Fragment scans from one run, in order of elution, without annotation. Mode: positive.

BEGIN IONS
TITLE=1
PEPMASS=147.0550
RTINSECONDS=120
62.0167 7
65.0391 4
71.9306 4
79.0201 2
79.0274 2
84.0454 6
89.9409 9
91.0557 42
96.9614 7
100.0117 2
102.0560 2
102.9306 3
105.9528 8
105.9831 9
108.0175 2
112.9563 15
113.9633 4
114.9808 4
114.9880 15
115.9866 3
119.0498 100
120.0556 11
121.0588 3
121.1034 3
123.0433 3
123.9920 5
130.9685 4
133.0269 3
134.9197 15
END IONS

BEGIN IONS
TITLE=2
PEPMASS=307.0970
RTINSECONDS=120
123.0432 2
139.0401 100
140.0439 10
147.0456 2
151.0411 5
154.0878 2
163.0388 8
169.0507 6
177.0583 2
180.9590 3
181.0516 10
195.0636 4
205.0472 3
221.9851 8
230.9175 9
265.9763 3
289.0703 3
END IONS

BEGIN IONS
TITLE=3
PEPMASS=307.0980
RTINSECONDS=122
139.0396 100
140.0431 9
151.0399 10
163.0413 10
169.0488 3
177.0571 4
180.9574 10
181.0502 12
182.9574 3
195.0684 3
221.9858 18
223.0570 3
223.9468 2
230.9168 13
247.0592 3
265.9744 8
END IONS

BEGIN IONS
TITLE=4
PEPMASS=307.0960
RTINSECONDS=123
95.0487 2
123.0421 2
139.0400 100
140.0422 13
147.0427 4
151.0401 10
163.0401 9
169.0526 5
181.0516 8
195.0641 4
221.9857 6
223.0573 3
230.9170 18
265.9752 5
END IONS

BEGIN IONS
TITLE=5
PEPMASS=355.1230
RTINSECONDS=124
74.0963 10
79.0536 10
129.0619 11
135.0445 16
136.0676 10
145.0283 12
147.0468 15
150.9547 11
151.0371 14
153.0196 38
158.0882 15
163.0405 100
164.0446 25
203.9663 11
215.0749 13
228.9556 9
253.8261 18
260.0191 11
272.0147 16
277.9837 9
278.9410 16
288.9875 11
303.0221 9
305.0241 11
309.1528 13
314.9505 14
314.9964 22
315.9561 24
315.9721 87
316.0330 10
317.9846 10
318.0322 10
323.1486 10
327.0490 13
329.0694 9
340.9639 15
END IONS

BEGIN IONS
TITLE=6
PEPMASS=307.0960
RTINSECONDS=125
112.0761 12
123.0438 3
139.0395 100
140.0423 5
150.9523 3
151.0423 5
163.0403 11
166.0829 6
166.0929 2
169.0476 3
181.0500 6
181.9693 2
182.9997 3
191.0012 3
195.9325 4
214.0802 4
221.9853 4
223.0591 3
228.0502 2
228.9876 2
230.9176 18
289.0700 2
END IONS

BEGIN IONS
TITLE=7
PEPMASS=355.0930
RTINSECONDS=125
103.0755 4
112.0757 100
139.0374 12
153.0186 11
153.0584 3
163.0408 6
163.0730 4
164.0445 4
168.0151 6
191.0000 3
193.0436 7
198.0215 11
212.0014 13
214.9533 10
216.0284 15
221.0307 8
230.0490 11
235.0645 3
248.0001 9
249.0727 3
254.9568 4
259.0614 5
277.0707 4
280.0204 12
288.0329 7
295.0756 11
309.0860 11
314.9924 21
315.0376 6
315.9548 5
315.9707 15
316.9793 11
317.0323 11
318.0441 6
327.0844 4
327.1002 4
END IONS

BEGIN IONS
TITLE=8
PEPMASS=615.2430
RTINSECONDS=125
157.1349 3
195.0671 4
205.0490 4
209.0802 10
238.1057 5
250.1077 100
251.1115 15
262.1080 76
263.1113 14
264.1122 2
327.0861 3
355.0792 8
400.1400 57
401.1418 15
465.0782 5
471.0937 3
570.1590 56
571.1646 21
572.1787 3
END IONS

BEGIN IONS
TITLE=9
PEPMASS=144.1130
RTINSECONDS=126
71.0496 15
84.0450 22
84.0814 30
99.0447 3
112.0766 100
112.1071 4
113.0797 8
END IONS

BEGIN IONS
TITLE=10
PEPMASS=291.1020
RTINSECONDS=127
112.0759 6
118.0845 5
123.0449 45
124.0490 4
139.0397 100
140.0433 7
147.0446 18
148.0503 2
149.1092 4
150.1110 45
150.9528 2
151.0381 3
151.1129 4
163.0390 4
165.0556 20
166.0578 2
169.0500 3
207.0659 14
249.0757 3
273.0758 2
END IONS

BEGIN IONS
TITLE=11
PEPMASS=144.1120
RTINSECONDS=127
71.0496 17
84.0449 24
84.0819 28
99.0444 3
112.0767 100
113.0797 8
119.0497 4
END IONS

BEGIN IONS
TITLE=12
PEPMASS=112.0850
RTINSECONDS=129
56.0466 5
69.0108 2
72.9299 2
72.9386 3
79.0161 6
84.0446 100
84.0821 13
85.0270 3
85.0493 3
95.0264 7
95.0477 3
107.9231 2
END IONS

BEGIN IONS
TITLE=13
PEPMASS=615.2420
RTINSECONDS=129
137.0615 12
138.0627 10
139.0406 15
148.0561 6
148.0668 9
151.0385 14
153.0193 34
163.0403 18
195.0878 75
196.0886 16
250.1072 58
251.1102 8
257.1389 8
258.1426 6
262.1082 52
263.1105 11
301.0711 100
302.0775 8
303.0454 7
319.0825 48
320.0800 6
321.0586 8
355.0748 10
400.1389 60
401.1406 19
431.0336 8
432.0349 38
433.0428 29
434.0468 7
445.1551 8
471.0899 85
472.0924 16
570.1563 42
571.1697 20
597.1627 31
601.1486 14
END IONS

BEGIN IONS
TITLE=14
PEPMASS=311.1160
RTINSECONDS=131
98.9742 2
109.0619 3
112.0765 8
112.9889 4
137.0609 3
150.9524 2
187.0675 4
193.1015 2
194.0807 100
195.0336 4
195.0577 3
195.0851 16
195.9348 4
214.0611 20
215.0642 2
217.0427 3
223.0621 5
227.0912 2
233.0286 4
233.0445 2
249.0060 8
250.0108 2
251.0239 29
251.9936 6
252.0215 3
252.0408 4
252.9993 5
269.0408 2
269.1123 3
295.0128 5
297.0557 3
END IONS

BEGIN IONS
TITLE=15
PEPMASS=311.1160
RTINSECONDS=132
97.0245 3
109.0653 5
112.0750 3
137.0575 3
149.9463 3
154.9377 2
156.0279 4
158.0800 4
163.0436 5
179.9365 4
194.0797 100
194.9389 4
195.0726 3
195.0854 4
195.9380 8
207.9816 3
211.0484 2
214.0615 6
230.9200 5
231.9206 5
232.9190 4
233.0353 4
234.9954 3
237.0177 3
244.9989 2
249.0039 4
250.0177 5
251.0216 23
251.9937 7
252.0200 3
253.0141 3
279.9758 4
283.0836 3
284.0190 2
295.0232 3
END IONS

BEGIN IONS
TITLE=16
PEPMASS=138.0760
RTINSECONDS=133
56.0494 3
69.0450 21
83.0604 25
84.0646 3
86.0023 3
94.0290 14
97.0400 3
98.9620 16
98.9868 4
100.9574 7
109.0403 10
110.0719 100
111.0417 2
111.0551 6
111.0735 9
112.0396 6
122.0248 30
123.0428 17
136.0509 3
END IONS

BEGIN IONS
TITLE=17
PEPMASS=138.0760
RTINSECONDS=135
56.0487 3
58.9855 3
69.0449 18
70.0481 2
76.9963 5
80.9768 3
81.0471 4
83.0608 24
86.0042 4
94.0316 9
95.0349 3
96.0662 2
96.9625 5
97.0437 3
97.9691 3
97.9934 3
98.9615 36
98.9848 16
100.9570 8
106.9999 3
109.0404 11
110.0722 100
111.0468 9
111.0575 3
111.0714 3
112.0405 3
116.0051 3
121.0286 3
122.0244 12
123.0440 19
END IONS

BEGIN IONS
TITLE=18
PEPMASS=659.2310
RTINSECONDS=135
139.0390 5
147.0769 4
153.0195 4
165.0578 3
175.1089 5
189.0563 3
193.0509 21
194.0514 5
195.0890 16
196.0934 3
205.0508 13
209.0436 5
220.0535 4
222.0804 4
223.0591 14
235.0606 31
236.0635 8
250.1071 100
251.1142 10
262.1071 54
263.1112 5
343.0825 28
344.0818 10
350.0918 3
359.0774 4
361.0930 17
373.0833 4
400.1401 37
401.1435 11
513.1031 34
514.1068 5
527.1269 3
529.0916 5
570.1609 53
571.1663 12
572.1667 4
END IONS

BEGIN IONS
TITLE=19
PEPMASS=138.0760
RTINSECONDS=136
59.9329 3
69.0438 11
70.0498 2
76.9995 8
79.0197 3
80.9475 3
80.9754 8
81.0440 4
82.0292 2
83.0595 25
86.0040 13
91.0529 4
96.9628 5
97.0392 4
97.0670 5
97.9714 7
98.0030 2
98.9615 47
98.9855 27
99.9655 5
100.9566 13
107.0006 4
109.0404 8
110.0724 100
111.0097 3
111.0404 2
111.0502 13
111.0778 4
115.0522 2
121.0295 5
121.9749 2
122.0283 6
123.0444 13
END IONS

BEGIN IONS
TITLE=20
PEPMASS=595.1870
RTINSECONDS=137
147.0440 4
153.0200 4
195.0889 88
196.0863 5
271.0600 14
283.0620 5
313.0705 46
314.0706 9
325.0437 4
326.0391 3
337.0713 20
355.0803 8
367.0796 17
368.0837 3
379.0829 12
397.0930 13
409.0911 6
415.1035 41
416.1056 6
421.0948 4
427.1035 10
433.1131 100
434.1170 23
435.1176 4
439.1035 7
457.1130 26
458.1180 7
475.1218 13
481.1123 5
499.1190 4
511.1280 4
523.1246 7
541.1385 9
559.1469 6
577.1573 9
578.1508 3
END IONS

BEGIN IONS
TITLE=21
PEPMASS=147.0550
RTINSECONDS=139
91.0549 42
92.0589 4
119.0502 100
120.0528 10
END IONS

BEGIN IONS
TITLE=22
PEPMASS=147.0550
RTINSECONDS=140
91.0550 41
92.0582 3
119.0499 100
120.0531 10
END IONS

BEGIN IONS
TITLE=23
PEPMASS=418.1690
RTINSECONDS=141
139.0387 2
177.0547 3
205.0503 17
217.0517 2
250.1079 100
251.1115 16
252.1143 2
262.1077 14
263.1124 2
274.1068 4
327.0862 8
355.0808 4
400.1397 16
401.1435 4
END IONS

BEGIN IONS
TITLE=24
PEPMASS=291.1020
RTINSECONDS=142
123.0450 45
124.0484 4
139.0400 100
139.0737 3
140.0432 8
147.0448 17
151.0402 4
161.0604 2
163.0403 3
165.0556 22
166.0593 2
169.0502 3
179.0714 2
207.0659 16
249.0759 3
273.0754 3
END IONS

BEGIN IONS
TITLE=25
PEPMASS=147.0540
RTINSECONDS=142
91.0548 41
92.0586 2
105.9540 2
119.0498 100
120.0538 8
123.0442 12
134.9205 2
END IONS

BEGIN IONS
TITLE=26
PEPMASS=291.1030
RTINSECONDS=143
123.0450 43
124.0484 4
139.0400 100
139.0743 5
140.0434 8
147.0451 15
151.0399 3
161.0601 3
163.0396 2
165.0556 21
166.0587 2
169.0507 3
179.0710 2
207.0659 15
249.0762 2
273.0755 3
END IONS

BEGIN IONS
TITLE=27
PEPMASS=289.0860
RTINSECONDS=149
111.0080 3
123.0449 8
139.0395 100
140.0431 8
147.0453 3
151.0391 7
163.0401 15
165.0558 5
179.0702 4
205.0506 11
206.9382 3
207.0667 3
208.9757 4
247.0574 2
261.0377 3
271.0618 3
END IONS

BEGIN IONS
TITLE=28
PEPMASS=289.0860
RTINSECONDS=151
111.0079 4
123.0446 5
139.0398 100
140.0438 9
151.0403 6
163.0389 14
179.0718 4
205.0493 12
208.9774 4
261.0404 4
271.0601 4
END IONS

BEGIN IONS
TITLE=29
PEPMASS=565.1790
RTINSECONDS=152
325.0711 10
337.0711 5
349.0717 4
355.0819 8
379.0812 23
380.0859 6
391.0819 17
392.0847 4
397.0925 6
409.0920 68
410.0956 17
427.1021 100
428.1053 25
429.1082 5
433.0942 8
439.1039 5
445.1083 14
446.1125 4
451.1018 4
457.1115 13
463.1018 6
469.1130 7
475.1135 14
481.1129 35
482.1168 10
493.1132 15
494.1165 4
499.1227 30
500.1270 9
511.1240 65
512.1268 21
513.1272 5
529.1343 49
530.1375 14
547.1453 33
548.1485 10
END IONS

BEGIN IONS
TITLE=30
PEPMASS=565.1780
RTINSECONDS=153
325.0675 11
337.0705 6
349.0663 5
355.0829 6
379.0821 32
391.0820 18
397.0936 18
409.0917 65
410.0949 18
415.1015 7
421.0948 7
427.1022 100
428.1047 23
429.1123 6
433.0943 11
439.1002 6
445.1097 17
446.1166 6
451.1010 8
457.1114 22
463.0978 6
469.1106 15
475.1172 16
481.1140 33
482.1150 9
493.1122 25
494.1175 6
499.1231 35
500.1255 11
511.1244 81
512.1273 22
513.1301 5
529.1345 58
530.1393 17
547.1438 38
548.1466 10
END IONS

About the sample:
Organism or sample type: Camellia sinensis
Sample: material: green tea
Dataset: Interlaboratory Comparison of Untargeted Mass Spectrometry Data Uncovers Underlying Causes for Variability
